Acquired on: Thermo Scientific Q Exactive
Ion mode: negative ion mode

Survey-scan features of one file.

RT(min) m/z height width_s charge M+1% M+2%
8.69 288.060 7.9e4 14 - - -
8.69 379.045 6.8e4 13 - - -
8.69 263.038 6.8e4 13 - - -
8.69 484.102 6.8e4 11 - - -
8.69 158.939 6.5e4 20 - - -
8.69 433.136 5.9e4 15 - - -
8.69 341.031 5.8e4 17 - - -
8.69 98.949 5.3e4 27 - - -
8.69 117.035 5.3e4 11 - - -
8.69 407.172 4.9e4 7 - - -
8.69 157.077 4.9e4 18 - - -
8.69 213.150 4.8e4 52 - - -
8.69 180.030 4.7e4 23 - - -
8.69 89.926 3.9e4 8 - - -
8.71 73.029 4.2e5 21 - - -
8.71 260.059 3.7e5 15 1 9 -
8.71 390.144 3.2e5 11 1 25 -
8.71 222.030 3.1e5 17 - - -
8.71 134.865 2.6e5 25 - - -
8.71 368.162 2.3e5 8 1 19 -
8.71 130.051 2.1e5 21 - - -
8.71 74.024 2.0e5 24 - - -
8.71 134.866 1.9e5 20 - - -
8.71 125.899 1.9e5 21 - - -
8.71 280.012 1.7e5 17 - - -
8.71 130.060 1.6e5 114 - - -
8.71 136.863 1.5e5 20 - - -
8.71 146.061 1.4e5 17 - - -
8.71 169.087 1.2e5 610 - - -
8.71 550.149 1.2e5 10 - - -
8.71 117.054 1.1e5 13 - - -
8.71 183.102 8.5e4 151 - - -
8.71 200.048 7.8e4 11 - - -
8.71 185.118 7.7e4 80 - - -
8.71 299.071 6.9e4 13 - - -
8.71 449.084 6.8e4 14 - - -
8.71 577.205 6.4e4 7 - - -
8.71 148.952 5.5e4 115 - - -
8.71 166.062 4.6e4 63 - - -
8.71 338.037 4.6e4 15 - - -
8.71 589.160 4.3e4 7 - - -
8.71 136.862 3.9e4 25 - - -
8.71 367.107 3.9e4 11 - - -
8.73 329.151 3.4e5 11 1 25 -
8.73 118.066 3.2e5 15 - - -
8.73 249.049 3.2e5 20 - - -
8.73 202.990 1.7e5 10 - - -
8.73 262.049 1.2e5 17 - - -
8.73 220.996 1.1e5 37 - - -
8.73 238.040 9.1e4 24 - - -
8.73 117.075 8.7e4 122 - - -
8.73 385.108 6.7e4 8 - - -
8.73 282.008 6.6e4 15 - - -
8.73 457.097 6.5e4 17 - - -
8.73 344.027 6.1e4 18 - - -
8.73 99.047 6.1e4 118 - - -
8.73 278.000 5.6e4 18 - - -
8.73 427.118 5.6e4 14 - - -
8.73 234.981 4.9e4 25 - - -
8.73 158.989 4.5e4 24 - - -
8.73 229.144 4.2e4 11 - - -
8.76 322.061 3.3e5 18 1 13 -
8.76 125.900 2.4e5 24 - - -
8.76 248.054 2.3e5 18 - - -
8.76 306.083 2.0e5 23 - - -
8.76 194.906 1.4e5 69 - - -
8.76 328.078 1.1e5 20 - - -
8.76 224.027 1.1e5 17 - - -
8.76 302.106 9.3e4 13 - - -
8.76 145.051 9.1e4 23 - - -
8.76 412.126 8.9e4 13 - - -
8.76 362.054 6.1e4 18 - - -
8.76 155.108 5.2e4 219 - - -
8.76 538.193 5.1e4 8 - - -
8.76 219.007 5.1e4 44 - - -
8.76 411.141 4.9e4 15 - - -
8.76 388.087 4.3e4 23 - - -
8.76 404.064 3.9e4 26 - - -
8.78 146.046 2.5e5 10 - - -
8.78 286.067 1.7e5 23 - - -
8.78 135.971 1.4e5 93 - - -
8.78 127.897 9.0e4 20 - - -
8.78 102.020 8.8e4 23 - - -
8.78 127.040 7.7e4 155 - - -
8.78 146.987 5.9e4 14 - - -
8.78 352.039 5.9e4 24 - - -
8.78 155.071 5.8e4 18 - - -
8.78 175.996 4.6e4 41 - - -
8.78 160.936 4.5e4 14 - - -
8.78 200.174 4.5e4 127 - - -
8.80 143.071 1.9e5 515 - - -
8.80 189.070 1.2e5 11 - - -
8.80 233.057 7.7e4 14 - - -
8.80 114.936 6.6e4 17 - - -
8.80 157.051 4.7e4 24 - - -
8.80 120.987 4.4e4 55 - - -
8.80 162.056 4.4e4 25 - - -
8.83 126.905 4.4e5 38 - - -
8.83 87.009 2.4e5 145 - - -
8.85 310.029 9.8e4 27 - - -
8.85 113.055 8.6e4 151 - - -
8.85 217.105 4.4e4 55 - - -
8.85 327.995 4.3e4 28 - - -
8.87 137.036 2.7e5 14 - - -
8.87 93.046 1.5e5 11 - - -
8.87 180.926 4.4e4 7 - - -
8.87 88.998 4.0e4 27 - - -
8.90 176.983 7.0e4 9 - - -
8.92 105.989 3.3e5 121 - - -
8.92 260.083 6.0e4 18 - - -
8.92 165.019 4.3e4 17 - - -
8.95 141.070 1.7e5 31 - - -
8.95 299.006 7.2e4 17 - - -
8.95 236.992 5.3e4 18 - - -
8.95 376.000 4.8e4 13 - - -
8.97 112.986 2.7e5 120 - - -
8.97 256.996 6.7e4 14 - - -
8.97 270.942 6.1e4 10 - - -
8.97 283.029 5.6e4 17 - - -
8.97 240.964 4.0e4 14 - - -
8.97 286.974 3.9e4 10 - - -
8.99 140.964 1.7e5 27 - - -
8.99 228.932 9.3e4 11 - - -
8.99 123.989 7.0e4 14 - - -
9.02 109.041 1.5e5 21 - - -
9.02 141.069 8.2e4 10 - - -
9.02 92.025 3.9e4 13 - - -
9.04 242.078 3.4e5 11 1 9 -
9.04 207.077 7.2e4 18 - - -
9.04 161.036 6.9e4 77 - - -
9.04 302.099 5.7e4 11 - - -
9.04 91.031 3.9e4 11 - - -
9.06 73.029 4.0e5 38 - - -
9.06 103.040 3.3e5 76 - - -
9.06 171.103 2.3e5 209 - - -
9.06 411.107 1.2e5 10 - - -
9.06 126.020 7.4e4 16 - - -
9.06 274.097 6.6e4 14 - - -
9.06 295.166 5.7e4 7 - - -
9.06 250.112 5.5e4 14 - - -
9.06 413.102 5.5e4 8 - - -
9.06 228.205 4.9e4 41 - - -
9.06 267.233 4.4e4 18 - - -
9.06 399.142 4.1e4 10 - - -
9.06 267.090 3.9e4 18 - - -
9.06 113.036 3.9e4 27 - - -
9.09 357.109 2.5e5 17 1 17 -
9.09 252.083 2.5e5 14 - - -
9.09 317.148 2.1e5 13 - - -
9.09 204.055 2.0e5 17 - - -
9.09 228.064 1.5e5 17 - - -
9.09 199.055 1.1e5 28 - - -
9.09 120.016 9.9e4 20 - - -
9.09 248.024 9.5e4 14 - - -
9.09 190.051 8.6e4 13 - - -
9.09 141.092 6.4e4 131 - - -
9.09 421.227 5.8e4 6 - - -
9.09 309.048 5.6e4 8 - - -
9.09 227.075 5.2e4 4 - - -
9.09 80.917 4.5e4 46 - - -
9.09 90.933 4.4e4 10 - - -
9.11 214.070 2.9e5 15 - - -
9.11 188.046 2.4e5 18 - - -
9.11 317.140 1.4e5 8 - - -
9.11 138.987 9.7e4 17 - - -
9.11 325.184 8.7e4 25 - - -
9.11 95.976 6.7e4 11 - - -
9.11 307.048 6.2e4 18 - - -
9.11 227.078 6.1e4 10 - - -
9.11 172.142 5.3e4 128 - - -
9.13 317.102 2.0e5 11 - - -
9.13 365.167 1.1e5 11 - - -
9.13 126.020 9.6e4 14 - - -
9.13 218.093 9.1e4 67 - - -
9.13 381.116 8.0e4 6 - - -
9.13 430.223 6.7e4 6 - - -
9.13 165.041 6.5e4 15 - - -
9.13 450.191 6.3e4 7 - - -
9.13 294.011 5.6e4 6 - - -
9.13 136.016 5.5e4 20 - - -
9.16 246.066 2.6e5 17 - - -
9.16 281.249 2.4e5 48 - - -
9.16 113.061 2.3e5 18 - - -
9.16 448.196 2.1e5 8 - - -
9.16 323.156 1.7e5 13 - - -
9.16 276.044 1.5e5 20 - - -
9.16 343.172 1.4e5 10 - - -
9.16 359.150 1.4e5 13 - - -
9.16 294.094 1.2e5 15 - - -
9.16 319.097 1.2e5 8 - - -
9.16 265.148 9.6e4 17 - - -
9.16 299.138 8.7e4 11 - - -
9.16 89.926 7.6e4 13 - - -
9.16 92.975 7.2e4 67 - - -
9.16 134.973 6.0e4 14 - - -
9.16 193.096 5.6e4 11 - - -
9.16 198.075 5.2e4 11 - - -
9.18 272.099 4.4e5 17 - - -
9.18 215.065 2.3e5 21 - - -
9.18 311.169 1.4e5 21 - - -
9.18 246.028 1.3e5 14 - - -
9.18 176.984 9.5e4 20 - - -
9.18 190.043 9.4e4 14 - - -
9.18 213.186 8.7e4 28 - - -
9.18 269.212 8.0e4 17 - - -
9.18 71.013 8.0e4 6 - - -
9.18 339.200 7.7e4 25 - - -
9.18 389.128 7.7e4 13 - - -
9.18 279.233 6.5e4 17 - - -
9.20 115.076 4.5e5 13 - - -
9.20 227.202 2.3e5 176 - - -
9.20 253.217 1.7e5 22 1 14 -
9.20 293.176 1.2e5 22 - - -
9.20 268.122 1.1e5 14 - - -
9.20 318.055 8.8e4 17 - - -
9.20 131.036 6.1e4 14 - - -
9.20 310.042 6.0e4 15 - - -
9.20 331.141 4.3e4 16 - - -
9.23 332.145 3.4e5 30 1 19 -
9.23 241.217 1.5e5 142 - - -
9.23 243.062 1.0e5 10 - - -
9.23 221.093 9.6e4 11 - - -
9.23 269.249 8.7e4 32 - - -
9.23 297.244 7.1e4 13 - - -
9.23 297.153 6.0e4 11 - - -
9.23 215.129 5.6e4 14 - - -
9.23 271.228 4.0e4 21 - - -
9.25 130.072 1.8e5 11 - - -
9.25 131.071 1.1e5 25 - - -
9.25 87.020 6.4e4 23 - - -
9.25 232.979 4.7e4 141 - - -
9.25 94.951 4.1e4 27 - - -
9.25 190.051 4.0e4 20 - - -
9.27 131.042 2.3e5 13 - - -
9.27 199.134 4.7e4 102 - - -
9.27 91.031 4.3e4 10 - - -
9.30 156.965 4.1e4 18 - - -
9.30 144.975 3.9e4 20 - - -
9.32 158.939 5.8e4 11 - - -
9.32 166.014 5.2e4 18 - - -
9.34 112.052 3.4e5 17 - - -
9.34 115.070 1.6e5 241 - - -
9.34 180.926 7.8e4 55 - - -
9.34 165.019 7.8e4 16 - - -
9.34 222.937 4.6e4 17 - - -
9.37 112.986 2.7e5 25 - - -
9.39 181.009 3.1e5 97 - - -
9.39 157.098 2.2e5 13 - - -
9.39 246.898 4.5e4 17 - - -
9.42 115.076 4.3e5 20 - - -
9.42 204.971 2.2e5 20 - - -
9.42 228.932 1.4e5 17 - - -
9.42 123.989 9.1e4 24 - - -
9.42 256.996 6.0e4 17 - - -
9.42 294.904 5.3e4 13 - - -
9.44 130.133 3.5e5 13 - - -
9.44 134.895 2.8e5 17 - - -
9.44 140.963 1.5e5 27 - - -
9.44 188.939 1.4e5 17 - - -
9.44 94.005 8.3e4 25 - - -
9.44 176.984 6.4e4 23 - - -
9.44 101.981 5.2e4 27 - - -
9.44 240.964 3.9e4 14 - - -
9.46 143.991 1.2e5 61 - - -
9.46 136.892 1.1e5 25 - - -
9.49 162.960 2.5e5 71 - - -
9.49 270.942 9.2e4 23 - - -
9.49 186.104 7.1e4 31 - - -
9.49 310.935 3.9e4 13 - - -
9.51 126.905 3.8e5 17 - - -
9.53 131.138 1.4e5 10 - - -
9.53 235.072 5.9e4 17 - - -
9.53 118.969 5.4e4 54 - - -
9.56 130.108 1.1e5 15 - - -
9.56 105.979 6.4e4 11 - - -
9.56 145.050 6.1e4 11 - - -
9.56 127.989 6.0e4 17 - - -
9.56 210.038 3.8e4 21 - - -
9.58 112.052 3.3e5 7 - - -
9.58 130.065 2.2e5 8 - - -
9.58 131.042 2.0e5 14 - - -
9.58 252.083 1.7e5 15 - - -
9.58 219.077 9.5e4 18 - - -
9.58 138.987 9.2e4 17 - - -
9.58 117.929 5.4e4 28 - - -
9.58 421.227 4.5e4 10 - - -
9.58 342.016 4.4e4 20 - - -
9.58 459.126 3.9e4 15 - - -
9.60 268.122 1.7e5 14 - - -
9.60 265.075 1.4e5 170 - - -
9.60 317.139 1.0e5 13 - - -
9.60 150.017 7.9e4 16 - - -
9.60 121.014 7.3e4 10 - - -
9.60 299.138 7.3e4 13 - - -
9.60 365.167 5.8e4 10 - - -
9.60 389.128 5.5e4 11 - - -
9.63 377.123 4.5e5 13 1 17 40
9.63 246.066 2.4e5 20 - - -
9.63 204.055 1.7e5 20 - - -
9.63 141.070 1.6e5 28 - - -
9.63 317.102 1.5e5 11 - - -
9.63 448.196 1.4e5 8 - - -
9.63 359.150 1.4e5 14 - - -
9.63 343.172 1.3e5 11 - - -
9.63 150.002 9.9e4 277 - - -
9.63 136.040 6.5e4 53 - - -
9.63 319.097 6.4e4 8 - - -
9.63 126.020 6.3e4 6 - - -
9.63 234.981 5.4e4 37 - - -
9.63 89.926 5.1e4 14 - - -
9.63 115.921 4.5e4 15 - - -
9.65 272.099 3.1e5 21 1 15 -
9.65 214.070 2.7e5 15 - - -
9.65 246.028 1.7e5 17 - - -
9.65 228.064 1.3e5 18 - - -
9.65 276.044 1.3e5 15 - - -
9.65 323.156 9.6e4 13 - - -
9.65 136.863 8.3e4 14 - - -
9.65 318.055 7.6e4 17 - - -
9.65 328.069 7.6e4 24 - - -
9.65 114.934 4.7e4 20 - - -
9.67 131.043 3.7e5 15 - - -
9.67 294.094 1.0e5 13 - - -
9.67 127.897 9.4e4 10 - - -
9.67 310.042 6.1e4 14 - - -
9.67 307.047 6.0e4 17 - - -
9.67 399.142 6.0e4 10 - - -
9.67 211.992 4.3e4 8 - - -
9.70 122.022 7.4e4 30 - - -
9.70 250.112 6.4e4 13 - - -
9.70 354.102 5.9e4 16 - - -
9.70 116.080 5.7e4 10 - - -
9.70 147.946 5.6e4 22 - - -
9.70 121.944 5.2e4 55 - - -
9.70 126.056 4.5e4 20 - - -
9.70 192.088 4.1e4 14 - - -
9.72 417.322 1.5e5 27 - - -
9.72 134.866 1.4e5 22 - - -
9.72 248.023 7.5e4 17 - - -
9.72 218.999 4.7e4 8 - - -
9.72 282.252 4.7e4 11 - - -
9.72 312.038 4.2e4 11 - - -
9.77 128.072 1.2e5 79 - - -
9.77 121.014 6.7e4 18 - - -
9.77 131.072 6.0e4 4 - - -
9.77 145.087 4.5e4 13 - - -
9.79 126.905 3.8e5 50 - - -
9.79 151.061 8.4e4 57 - - -
9.79 370.080 5.1e4 18 - - -
9.79 310.935 4.5e4 10 - - -
9.81 133.050 1.4e5 34 - - -
9.81 188.939 1.4e5 44 - - -
9.81 246.981 1.1e5 75 - - -
9.81 270.942 8.0e4 41 - - -
9.81 175.984 7.7e4 18 - - -
9.81 286.974 6.2e4 39 - - -
9.81 294.904 4.1e4 40 - - -
9.84 140.963 1.7e5 18 - - -
9.84 158.939 7.1e4 16 - - -
9.84 145.050 6.9e4 6 - - -
9.84 98.949 5.1e4 24 - - -
9.84 120.987 3.9e4 53 - - -
9.86 223.020 1.6e5 34 - - -
9.86 301.120 9.3e4 10 - - -
9.86 137.024 8.6e4 48 - - -
9.86 146.046 4.5e4 23 - - -
9.89 147.986 1.7e5 7 - - -
9.89 236.971 1.7e5 34 - - -
9.89 206.002 1.2e5 21 - - -
9.89 219.007 5.6e4 34 - - -
9.91 105.989 4.1e5 54 - - -
9.91 188.036 1.5e5 21 - - -
9.91 143.021 1.2e5 180 - - -
9.91 270.039 7.3e4 21 - - -
9.91 99.047 5.7e4 75 - - -
9.91 148.952 4.8e4 108 - - -
9.91 103.004 4.1e4 61 - - -
9.91 244.032 4.1e4 20 - - -
9.93 290.056 1.0e5 21 - - -
9.93 232.026 7.1e4 36 - - -
9.93 222.012 6.7e4 23 - - -
9.93 294.001 6.4e4 20 - - -
9.93 264.022 5.4e4 21 - - -
9.96 319.077 1.4e5 19 - - -
9.96 100.040 1.2e5 34 - - -
9.96 306.033 8.7e4 20 - - -
9.96 149.041 6.6e4 21 - - -
9.98 233.021 2.3e5 23 - - -
9.98 346.026 4.1e4 19 - - -
10.00 148.102 2.1e5 13 - - -
10.00 141.071 1.6e5 13 - - -
10.00 149.043 1.2e5 23 - - -
10.00 151.043 4.7e4 20 - - -
10.03 324.006 1.3e5 21 - - -
10.03 326.001 5.5e4 23 - - -
10.05 234.976 4.6e5 34 1 6 -
10.05 202.026 3.0e5 33 1 17 -
10.05 144.030 2.7e5 37 - - -
10.05 148.101 1.7e5 10 - - -
10.05 115.004 1.2e5 11 - - -
